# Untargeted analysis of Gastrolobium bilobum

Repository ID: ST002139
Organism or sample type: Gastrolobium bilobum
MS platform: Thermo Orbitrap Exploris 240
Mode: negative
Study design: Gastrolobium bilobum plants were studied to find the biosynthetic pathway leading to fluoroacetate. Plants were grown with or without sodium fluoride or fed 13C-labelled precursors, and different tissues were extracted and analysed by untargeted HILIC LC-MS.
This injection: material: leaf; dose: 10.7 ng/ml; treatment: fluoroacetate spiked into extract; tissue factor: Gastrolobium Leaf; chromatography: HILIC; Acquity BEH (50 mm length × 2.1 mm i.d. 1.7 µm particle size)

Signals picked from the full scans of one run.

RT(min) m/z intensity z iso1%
0.46 379.1609 1.3e5 - -
0.46 319.8888 1.1e5 - -
0.46 153.8686 6.7e4 - -
0.46 284.8381 1.8e5 - -
0.46 294.0468 1.2e5 - -
0.46 187.0612 9.3e4 - -
0.46 352.9924 8.1e4 - -
0.46 369.8714 5.2e4 - -
0.46 387.8435 6.1e4 - -
0.46 174.9263 5.0e4 - -
0.46 236.8305 4.9e4 - -
0.46 326.1094 1.0e5 - -
0.46 163.9121 6.5e4 - -
0.46 348.8695 6.0e4 - -
0.46 180.9191 5.1e4 - -
0.47 68.0016 1.3e5 - -
0.47 224.8711 1.0e5 - -
0.47 66.0098 8.2e4 - -
0.47 365.8494 8.2e4 - -
0.47 60.4748 5.6e4 - -
0.47 155.8657 5.2e4 - -
0.47 118.9925 1.9e5 - -
0.47 222.9135 6.0e4 - -
0.47 220.9271 6.7e4 - -
0.47 174.0407 5.2e4 - -
0.47 159.8869 1.4e5 - -
0.47 260.8973 6.6e4 - -
0.47 102.9319 6.3e4 - -
0.48 134.8946 3.7e5 - -
0.48 294.8968 7.7e4 - -
0.48 219.0146 7.1e4 - -
0.48 299.8918 5.9e4 - -
0.48 250.0566 5.6e4 - -
0.48 60.4751 5.8e4 - -
0.48 392.1565 1.6e5 - -
0.48 243.8865 1.2e5 - -
0.48 246.8645 9.6e4 - -
0.48 159.9191 7.4e4 - -
0.48 435.1880 6.8e4 - -
0.48 170.8842 5.6e4 - -
0.48 268.0149 5.1e4 - -
0.48 385.8479 1.6e5 - -
0.48 228.9046 1.3e5 - -
0.48 227.0560 1.2e5 - -
0.48 278.0681 1.1e5 - -
0.48 126.9050 6.7e4 - -
0.48 135.8948 6.3e4 - -
0.49 193.0904 5.7e5 1 12
0.49 249.9222 1.9e5 - -
0.49 434.2110 1.4e5 - -
0.49 164.9380 9.8e4 - -
0.49 182.9193 6.3e4 - -
0.49 490.0151 4.8e4 - -
0.49 50.0224 1.7e5 - -
0.49 163.8974 1.3e5 - -
0.49 232.8587 9.7e4 - -
0.49 113.9889 5.6e4 - -
0.49 62.9926 5.1e4 - -
0.49 246.8951 3.0e5 - -
0.49 63.9926 2.2e5 - -
0.49 225.8700 1.3e5 - -
0.49 186.9058 1.2e5 - -
0.49 290.9084 1.1e5 - -
0.49 375.1661 8.9e4 - -
0.49 217.8786 4.9e4 - -
0.49 480.2453 1.4e5 - -
0.49 237.0364 6.2e4 - -
0.49 402.8379 6.2e4 - -
0.49 411.1190 4.8e4 - -
0.50 93.0079 4.2e5 - -
0.50 226.9092 2.2e5 - -
0.50 310.8603 7.9e4 - -
0.50 355.8209 5.7e4 - -
0.50 163.9288 7.6e4 - -
0.50 304.0780 2.1e5 - -
0.50 394.1719 8.7e4 - -
0.50 197.8523 7.7e4 - -
0.50 420.1513 2.1e5 - -
0.50 426.1155 1.7e5 1 26
0.50 442.1105 1.0e5 - -
0.50 474.0411 5.3e4 - -
0.50 379.1148 4.9e4 - -
0.51 223.8723 5.1e5 - -
0.51 363.1199 1.9e5 - -
0.51 194.8557 1.2e5 - -
0.51 190.8425 8.1e4 - -
0.51 201.0769 6.2e4 - -
0.51 502.1572 5.3e4 - -
0.51 256.0828 1.4e5 - -
0.51 196.8532 1.1e5 - -
0.51 316.9095 8.2e4 - -
0.51 227.0613 6.8e4 - -
0.51 222.8299 1.7e5 - -
0.51 229.9011 1.1e5 - -
0.51 383.8476 9.1e4 - -
0.51 287.0886 6.2e4 - -
0.51 252.9162 4.9e4 - -
0.51 213.8834 2.3e5 - -
0.51 197.8079 1.5e5 - -
0.51 195.8109 1.4e5 - -
0.51 199.8049 8.9e4 - -
0.51 195.8553 6.8e4 - -
0.51 219.8456 6.2e4 - -
0.51 301.8629 5.8e4 - -
0.51 258.8189 4.8e4 - -
0.52 255.8222 5.0e5 - -
0.52 257.8192 4.8e5 - -
0.52 261.8925 2.0e5 - -
0.52 259.8162 1.7e5 - -
0.52 263.8901 1.4e5 - -
0.52 299.8661 1.4e5 - -
0.52 297.8691 1.4e5 - -
0.52 153.8686 8.5e4 - -
0.52 199.8500 5.6e4 - -
0.52 180.9189 4.7e4 - -
0.52 504.1726 1.4e5 - -
0.52 366.8577 8.3e4 - -
0.52 155.8656 6.4e4 - -
0.52 207.9186 3.3e5 - -
0.52 356.1717 5.0e4 - -
0.52 231.0372 6.5e4 - -
0.52 141.8681 5.4e4 - -
0.52 294.0765 4.8e4 - -
0.53 385.1141 5.1e5 1 20
0.53 197.8898 1.4e5 - -
0.53 168.0415 9.0e4 - -
0.53 339.8384 7.8e4 - -
0.53 188.8613 5.6e4 - -
0.53 101.9415 5.3e4 - -
0.53 364.1237 4.8e4 - -
0.53 434.2027 3.1e5 1 19
0.53 157.0507 1.3e5 - -
0.53 231.0809 8.2e4 - -
0.53 417.2131 2.1e5 - -
0.53 203.0496 1.5e5 - -
0.53 294.0468 1.1e5 - -
0.53 185.8656 6.4e4 - -
0.53 231.9435 6.5e4 - -
0.53 485.2005 4.7e4 - -
0.54 418.0992 5.0e5 - -
0.54 134.8652 1.4e5 - -
0.54 116.0353 9.9e4 - -
0.54 136.8630 7.3e4 - -
0.54 469.0965 4.8e4 - -
0.54 377.1818 7.5e4 - -
0.54 346.1144 7.5e4 - -
0.54 421.0908 5.4e4 - -
0.54 363.1046 1.1e5 - -
0.54 403.1614 7.5e4 - -
0.54 289.0719 4.9e4 - -
0.54 355.1036 3.5e5 1 18
0.54 391.0803 6.3e4 - -
0.54 168.0667 5.5e4 - -
0.54 155.8742 5.0e4 - -
0.54 300.1089 1.9e5 - -
0.54 175.9812 8.1e4 - -
0.54 275.9061 8.0e4 - -
0.55 132.8678 2.0e5 - -
0.55 214.1085 8.4e4 - -
0.55 382.1355 6.9e4 - -
0.55 419.1025 9.9e4 - -
0.55 168.9894 7.0e4 - -
0.56 129.9758 1.4e5 - -
0.56 193.0506 7.9e4 - -
0.56 357.0980 1.2e5 - -
0.56 515.1536 5.4e4 - -
0.56 500.1832 1.2e5 - -
0.56 584.1986 6.4e4 - -
0.57 549.1766 5.6e4 - -
0.57 501.1958 2.5e5 - -
0.57 409.1505 5.3e4 - -
0.57 485.1121 5.1e4 - -
0.57 499.1797 5.0e5 - -
0.57 50.0224 6.8e4 - -
0.57 379.1976 5.2e4 - -
0.57 200.9497 6.2e4 - -
0.57 229.9524 5.6e4 - -
0.58 132.8679 1.7e5 - -
0.58 349.8672 6.4e4 - -
0.58 101.0244 6.0e4 - -
0.58 379.1612 1.5e5 - -
0.58 447.0933 1.0e5 - -
0.58 452.2034 8.0e4 - -
0.58 354.1042 6.4e4 - -
0.58 510.0888 5.2e4 - -
0.59 173.0456 7.3e4 - -
0.59 171.8315 5.9e4 - -
0.59 118.9242 5.9e4 - -
0.59 396.1512 2.4e5 1 22
0.59 169.8340 1.1e5 - -
0.59 161.0455 1.0e5 - -
0.59 311.1687 1.3e5 - -
0.59 167.8367 9.3e4 - -
0.59 182.9936 7.7e4 - -
0.59 389.1353 1.1e5 - -
0.59 171.9469 1.1e5 - -
0.59 447.1338 6.6e4 - -
0.59 139.0037 6.4e4 - -
0.59 57.9757 4.8e4 - -
0.60 325.1843 9.8e4 - -
